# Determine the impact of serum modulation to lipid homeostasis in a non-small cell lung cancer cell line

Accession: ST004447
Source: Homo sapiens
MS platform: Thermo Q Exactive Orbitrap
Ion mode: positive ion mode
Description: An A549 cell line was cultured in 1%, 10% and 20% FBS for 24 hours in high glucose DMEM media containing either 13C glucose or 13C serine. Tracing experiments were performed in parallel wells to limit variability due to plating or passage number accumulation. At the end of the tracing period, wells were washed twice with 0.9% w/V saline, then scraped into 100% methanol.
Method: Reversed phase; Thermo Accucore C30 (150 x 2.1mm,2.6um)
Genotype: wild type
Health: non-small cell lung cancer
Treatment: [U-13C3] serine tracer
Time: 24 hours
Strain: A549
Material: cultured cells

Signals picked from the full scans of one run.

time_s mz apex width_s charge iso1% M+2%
1144 603.607 9.3e4 3 - - -
1145 622.649 4.5e5 7 1 49 -
1145 477.477 2.2e5 18 - - -
1145 740.501 2.0e5 5 - - -
1145 364.260 1.7e5 6 - - -
1145 588.543 1.3e5 6 - - -
1145 614.180 1.3e5 14 - - -
1145 788.573 9.2e4 10 - - -
1145 1148.326 8.2e4 5 - - -
1145 828.638 2.5e5 15 - - -
1145 285.184 1.6e5 19 - - -
1145 772.523 1.5e5 5 - - -
1146 343.295 1.7e5 80 - - -
1146 586.541 1.4e5 5 - - -
1146 618.566 1.3e5 5 - - -
1146 496.275 1.2e5 25 - - -
1146 804.488 8.9e4 7 - - -
1147 587.540 3.0e5 7 - - -
1147 844.225 1.5e5 40 - - -
1147 750.734 1.1e5 13 - - -
1147 572.306 9.1e4 7 - - -
1147 285.242 5.2e5 6 1 18 -
1147 874.310 2.1e5 5 - - -
1147 848.630 1.3e5 18 - - -
1147 481.156 9.9e4 5 - - -
1147 557.409 8.8e4 7 - - -
1148 698.255 6.0e5 7 1 69 40
1148 664.527 1.3e5 10 - - -
1148 333.299 1.3e5 19 - - -
1148 716.200 9.1e4 11 - - -
1148 512.379 8.9e4 8 - - -
1148 339.289 5.3e5 11 - - -
1148 392.292 2.4e5 6 - - -
1148 361.273 2.0e5 5 - - -
1148 579.438 1.9e5 6 - - -
1148 484.282 1.9e5 5 - - -
1148 891.338 1.7e5 5 - - -
1148 470.259 1.2e5 37 - - -
1148 1036.261 1.1e5 15 - - -
1148 235.119 9.5e4 15 - - -
1148 369.428 8.6e4 8 - - -
1148 940.678 8.5e4 9 - - -
1149 784.621 3.9e5 25 - - -
1149 790.514 3.0e5 7 1 58 -
1149 639.495 1.5e5 6 - - -
1149 724.604 1.2e5 6 - - -
1149 1100.275 1.1e5 4 - - -
1149 715.590 1.0e5 7 - - -
1149 670.241 9.7e4 15 - - -
1149 990.656 9.6e4 5 - - -
1149 906.671 9.6e4 17 - - -
1149 634.540 6.3e5 6 1 38 -
1149 801.648 2.6e5 7 1 59 -
1149 670.562 1.9e5 13 1 47 -
1149 701.252 1.1e5 5 - - -
1149 465.216 1.0e5 11 - - -
1149 456.441 9.9e4 9 - - -
1149 578.660 9.3e4 5 - - -
1149 909.259 9.0e4 4 - - -
1150 605.454 3.5e5 6 1 41 -
1150 612.556 2.9e5 7 - - -
1150 678.544 1.9e5 6 - - -
1150 340.292 1.3e5 10 - - -
1150 1335.076 1.1e5 5 1 100 -
1150 241.101 9.7e4 11 - - -
1150 287.200 9.2e4 4 - - -
1150 240.232 8.9e4 5 - - -
1151 311.258 6.1e5 7 1 23 -
1151 575.502 4.3e5 6 1 47 -
1151 1114.353 3.3e5 5 1 95 89
1151 750.617 2.7e5 12 - - -
1151 784.559 2.5e5 13 - - -
1151 804.588 2.1e5 7 1 53 -
1151 785.623 1.9e5 10 - - -
1151 676.608 1.5e5 5 - - -
1151 845.600 9.6e4 7 - - -
1151 775.630 3.9e5 12 - - -
1151 631.470 2.2e5 7 - - -
1151 322.186 8.1e4 5 - - -
1152 524.540 1.5e5 7 - - -
1152 643.530 1.4e5 5 - - -
1152 679.546 9.5e4 4 - - -
1152 730.575 3.2e5 2 1 54 -
1152 665.511 3.1e5 6 1 44 -
1152 638.572 2.2e5 7 - - -
1152 785.563 1.5e5 10 - - -
1152 886.629 1.3e5 14 - - -
1152 563.541 1.1e5 5 - - -
1152 290.159 9.8e4 9 - - -
1152 836.576 9.5e4 6 - - -
1153 686.571 3.6e5 5 1 49 -
1153 1131.293 2.8e5 9 1 94 -
1153 685.435 1.0e5 3 - - -
1153 499.367 8.2e4 4 - - -
1153 818.224 2.2e5 7 1 81 60
1153 700.572 1.7e5 22 1 45 -
1153 734.602 1.7e5 6 - - -
1153 691.527 1.2e5 2 - - -
1154 1130.293 2.4e5 9 - - -
1154 326.129 1.0e5 14 - - -
